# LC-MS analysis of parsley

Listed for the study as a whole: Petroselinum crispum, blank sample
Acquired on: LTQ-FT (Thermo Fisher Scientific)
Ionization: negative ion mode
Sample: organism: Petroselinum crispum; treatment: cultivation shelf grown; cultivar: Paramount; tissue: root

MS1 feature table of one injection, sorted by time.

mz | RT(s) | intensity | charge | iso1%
847.2185 | 2727 | 1.7e5 | - | -
1411.3598 | 2727 | 1.7e5 | - | -
1173.2888 | 2731 | 2.9e6 | 1 | 59
626.1356 | 2731 | 1.5e6 | 1 | 29
692.1821 | 2731 | 4.6e5 | 1 | 37
599.1172 | 2731 | 2.3e5 | 1 | 27
1163.2628 | 2731 | 1.6e5 | - | -
1127.2872 | 2734 | 4.3e6 | 1 | 68
845.2130 | 2737 | 2.7e6 | 2 | 77
1127.7884 | 2737 | 2.4e6 | 2 | 123
1410.8597 | 2737 | 3.4e5 | - | -
609.1452 | 2740 | 9.0e6 | 1 | 30
563.1404 | 2740 | 4.6e6 | - | -
868.2162 | 2740 | 5.9e5 | 2 | 88
565.1466 | 2740 | 3.1e5 | - | -
991.2710 | 2745 | 7.6e5 | 1 | 53
579.2076 | 2749 | 4.2e5 | 1 | 25
625.2131 | 2749 | 2.2e5 | - | -
383.1347 | 2749 | 1.7e5 | - | -
429.1400 | 2749 | 1.5e5 | - | -
1021.2837 | 2756 | 2.1e5 | 1 | 45
607.2963 | 2756 | 1.2e5 | - | -
413.1451 | 2759 | 1.4e5 | 1 | 20
1157.2947 | 2766 | 1.8e5 | 1 | 60
1203.3029 | 2766 | 1.4e5 | 1 | 64
1051.2913 | 2766 | 1.1e5 | 1 | 50
639.1559 | 2769 | 2.8e6 | 1 | 31
1233.3148 | 2769 | 7.5e5 | 1 | 63
703.2815 | 2769 | 3.3e5 | 1 | 33
656.1457 | 2769 | 2.2e5 | - | -
489.1973 | 2780 | 1.4e5 | 1 | 24
701.2079 | 2791 | 1.7e5 | 1 | 33
687.2285 | 2794 | 5.2e6 | 1 | 38
639.1559 | 2794 | 2.6e6 | 1 | 31
593.1506 | 2794 | 2.0e6 | 1 | 30
1281.3843 | 2794 | 6.4e5 | 1 | 65
1233.3157 | 2794 | 5.8e5 | 1 | 63
656.1462 | 2794 | 2.4e5 | - | -
1375.4693 | 2794 | 1.2e5 | - | -
1187.3105 | 2797 | 6.5e5 | 1 | 57
722.1926 | 2797 | 1.1e5 | 1 | 65
479.2132 | 2799 | 3.7e5 | 1 | 26
1073.3699 | 2799 | 1.4e5 | - | -
613.2131 | 2802 | 1.7e5 | - | -
789.2236 | 2806 | 1.4e5 | 1 | 46
491.2131 | 2806 | 1.2e5 | 1 | 22
1243.3006 | 2809 | 1.5e5 | 1 | 57
463.2545 | 2809 | 1.4e5 | - | -
605.1504 | 2818 | 1.9e6 | 1 | 29
1299.2896 | 2818 | 1.1e6 | 1 | 64
974.2150 | 2818 | 1.8e5 | 2 | 96
649.1398 | 2822 | 8.7e6 | 1 | 32
541.1561 | 2822 | 1.1e6 | 1 | 26
1191.3030 | 2822 | 2.7e5 | 1 | 65
647.1826 | 2822 | 2.1e5 | 1 | 30
593.1892 | 2825 | 1.8e5 | 1 | 36
617.2236 | 2829 | 1.4e5 | 1 | 34
459.1505 | 2829 | 1.1e5 | 1 | 19
417.1765 | 2836 | 1.7e5 | 1 | 22
415.1612 | 2836 | 1.2e5 | - | -
687.2287 | 2839 | 9.2e5 | 1 | 39
773.2289 | 2843 | 1.3e6 | 1 | 41
431.0981 | 2843 | 1.1e6 | 1 | 22
727.2238 | 2843 | 3.4e5 | 1 | 40
863.2014 | 2843 | 1.3e5 | - | -
1081.2398 | 2843 | 1.1e5 | 1 | 61
735.2127 | 2846 | 5.9e5 | 1 | 36
955.3258 | 2850 | 2.5e5 | 1 | 59
898.3632 | 2850 | 1.5e5 | - | -
467.2130 | 2853 | 4.5e5 | 1 | 26
679.1513 | 2853 | 1.2e5 | - | -
813.3080 | 2856 | 2.3e5 | 1 | 47
1117.3620 | 2856 | 2.3e5 | 1 | 62
563.1409 | 2856 | 1.4e5 | - | -
651.1531 | 2859 | 4.0e6 | 1 | 30
643.0966 | 2859 | 7.4e5 | 1 | 28
605.1504 | 2862 | 4.8e6 | 1 | 31
649.6421 | 2862 | 1.2e6 | - | -
741.2037 | 2862 | 1.6e5 | - | -
1065.3052 | 2865 | 2.0e5 | 1 | 60
649.1397 | 2870 | 1.7e7 | 1 | 33
1299.2853 | 2881 | 6.3e6 | 1 | 69
964.8364 | 2881 | 1.1e5 | - | -
974.2133 | 2885 | 4.6e6 | 2 | 96
1299.7864 | 2885 | 1.3e6 | 1 | 39
1065.3072 | 2895 | 2.1e5 | 1 | 65
989.2176 | 2902 | 3.1e5 | 2 | 91
1329.2991 | 2905 | 5.2e5 | 1 | 65
1004.2259 | 2909 | 1.6e5 | 2 | 107
485.1662 | 2912 | 2.3e5 | 1 | 26
1048.2370 | 2912 | 1.2e5 | 1 | 47
923.2973 | 2912 | 1.2e5 | 1 | 54
935.2592 | 2922 | 1.1e5 | 1 | 41
383.1344 | 2926 | 1.7e5 | 1 | 21
679.1506 | 2929 | 7.6e6 | 1 | 33
635.1612 | 2929 | 9.9e5 | 1 | 32
1359.3074 | 2929 | 9.4e5 | 1 | 69
1107.2853 | 2929 | 2.5e5 | 1 | 56
1019.2293 | 2929 | 1.1e5 | 2 | 95
691.1872 | 2937 | 3.9e5 | 1 | 35
